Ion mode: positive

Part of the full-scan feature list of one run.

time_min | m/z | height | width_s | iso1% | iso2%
11.34 | 392.283 | 6.1e0 | 8 | - | -
11.36 | 114.960 | 2.4e1 | 18 | - | -
11.36 | 156.991 | 1.4e1 | 17 | - | -
11.36 | 263.901 | 7.1e0 | 6 | - | -
11.36 | 102.011 | 7.1e0 | 7 | - | -
11.38 | 128.953 | 1.7e1 | 15 | - | -
11.38 | 410.781 | 5.1e0 | 7 | - | -
11.39 | 125.965 | 2.2e1 | 28 | - | -
11.39 | 119.958 | 1.9e1 | 26 | - | -
11.39 | 108.906 | 1.0e1 | 9 | - | -
11.41 | 133.930 | 1.1e1 | 9 | - | -
11.41 | 155.970 | 1.1e1 | 7 | - | -
11.41 | 108.513 | 8.1e0 | 8 | - | -
11.43 | 182.962 | 3.9e1 | 41 | - | -
11.43 | 223.987 | 1.3e1 | 14 | - | -
11.43 | 295.876 | 1.2e1 | 10 | - | -
11.43 | 158.006 | 1.2e1 | 12 | - | -
11.43 | 126.965 | 1.1e1 | 13 | - | -
11.43 | 100.105 | 1.0e1 | 6 | - | -
11.43 | 223.061 | 9.1e0 | 7 | - | -
11.43 | 100.669 | 5.1e0 | 8 | - | -
11.44 | 182.959 | 2.9e1 | 11 | - | -
11.46 | 111.519 | 2.7e1 | 4 | - | -
11.46 | 153.961 | 2.3e1 | 7 | - | -
11.46 | 135.925 | 7.1e0 | 15 | - | -
11.48 | 103.960 | 1.4e1 | 14 | - | -
11.48 | 101.097 | 1.2e1 | 7 | - | -
11.48 | 111.970 | 1.0e1 | 4 | - | -
11.49 | 241.885 | 3.2e1 | 13 | - | -
11.49 | 184.926 | 2.1e1 | 19 | - | -
11.49 | 149.932 | 1.4e1 | 8 | - | -
11.49 | 130.970 | 9.1e0 | 10 | - | -
11.51 | 250.864 | 2.0e1 | 18 | - | -
11.51 | 185.923 | 2.0e1 | 32 | - | -
11.51 | 113.015 | 1.7e1 | 18 | - | -
11.51 | 283.852 | 8.1e0 | 6 | - | -
11.51 | 484.363 | 6.1e0 | 9 | - | -
11.53 | 313.903 | 1.1e1 | 7 | - | -
11.53 | 211.427 | 1.0e1 | 5 | - | -
11.53 | 244.890 | 1.0e1 | 10 | - | -
11.55 | 114.964 | 1.9e1 | 6 | - | -
11.55 | 313.909 | 1.4e1 | 12 | - | -
11.55 | 144.967 | 1.3e1 | 17 | - | -
11.55 | 396.319 | 5.1e0 | 5 | - | -
11.56 | 101.434 | 7.1e0 | 13 | - | -
11.56 | 299.076 | 7.1e0 | 7 | - | -
11.58 | 245.875 | 2.5e1 | 17 | - | -
11.58 | 297.078 | 1.4e1 | 6 | - | -
11.60 | 101.683 | 5.4e0 | 7 | - | -
11.60 | 100.553 | 4.1e0 | 8 | - | -
11.61 | 154.967 | 2.2e1 | 10 | - | -
11.61 | 106.905 | 9.1e0 | 18 | - | -
11.61 | 100.223 | 6.1e0 | 7 | - | -
11.63 | 142.989 | 2.6e1 | 29 | - | -
11.63 | 135.973 | 1.8e1 | 8 | - | -
11.65 | 244.884 | 9.1e0 | 5 | - | -
11.66 | 101.068 | 2.4e1 | 18 | - | -
11.66 | 391.280 | 1.4e1 | 10 | - | -
11.66 | 298.089 | 1.2e1 | 7 | - | -
11.66 | 100.142 | 9.1e0 | 13 | - | -
11.66 | 102.965 | 9.1e0 | 11 | - | -
11.66 | 165.984 | 6.1e0 | 10 | - | -
11.66 | 131.926 | 3.0e0 | 9 | - | -
11.68 | 185.985 | 1.2e1 | 22 | - | -
11.68 | 108.963 | 1.1e1 | 5 | - | -
11.68 | 103.965 | 1.0e1 | 12 | - | -
11.70 | 241.883 | 3.2e1 | 64 | - | -
11.70 | 111.518 | 2.4e1 | 8 | - | -
11.70 | 184.926 | 2.3e1 | 13 | - | -
11.70 | 153.127 | 1.2e1 | 12 | - | -
11.70 | 149.024 | 1.1e1 | 9 | - | -
11.72 | 158.001 | 1.2e1 | 12 | - | -
11.72 | 199.172 | 7.1e0 | 7 | - | -
11.72 | 259.855 | 6.8e0 | 8 | - | -
11.73 | 114.965 | 2.2e1 | 8 | - | -
11.73 | 281.050 | 1.6e1 | 18 | - | -
11.73 | 101.097 | 1.0e1 | 8 | - | -
11.73 | 102.128 | 9.1e0 | 10 | - | -
11.73 | 300.861 | 8.1e0 | 6 | - | -
11.75 | 110.973 | 9.1e0 | 14 | - | -
11.77 | 109.970 | 1.3e1 | 24 | - | -
11.77 | 293.890 | 1.2e1 | 11 | - | -
11.77 | 100.825 | 6.1e0 | 6 | - | -
11.82 | 101.339 | 4.1e0 | 7 | - | -
11.83 | 250.864 | 1.9e1 | 22 | - | -
11.83 | 102.091 | 1.1e1 | 17 | - | -
11.85 | 267.894 | 1.2e1 | 11 | - | -
11.85 | 100.293 | 9.7e0 | 9 | - | -
11.87 | 185.925 | 2.4e1 | 6 | - | -
11.87 | 135.969 | 2.2e1 | 10 | - | -
11.87 | 133.933 | 5.1e0 | 7 | - | -
11.89 | 147.936 | 3.4e1 | 13 | - | -
11.89 | 128.957 | 1.6e1 | 17 | - | -
11.89 | 109.512 | 1.2e1 | 23 | - | -
11.90 | 149.931 | 2.3e1 | 31 | - | -
11.90 | 113.017 | 1.8e1 | 8 | - | -
11.90 | 112.514 | 1.1e1 | 8 | - | -
11.92 | 149.937 | 2.6e1 | 7 | - | -
11.92 | 293.879 | 1.5e1 | 11 | - | -
11.92 | 660.502 | 1.4e1 | 9 | - | -
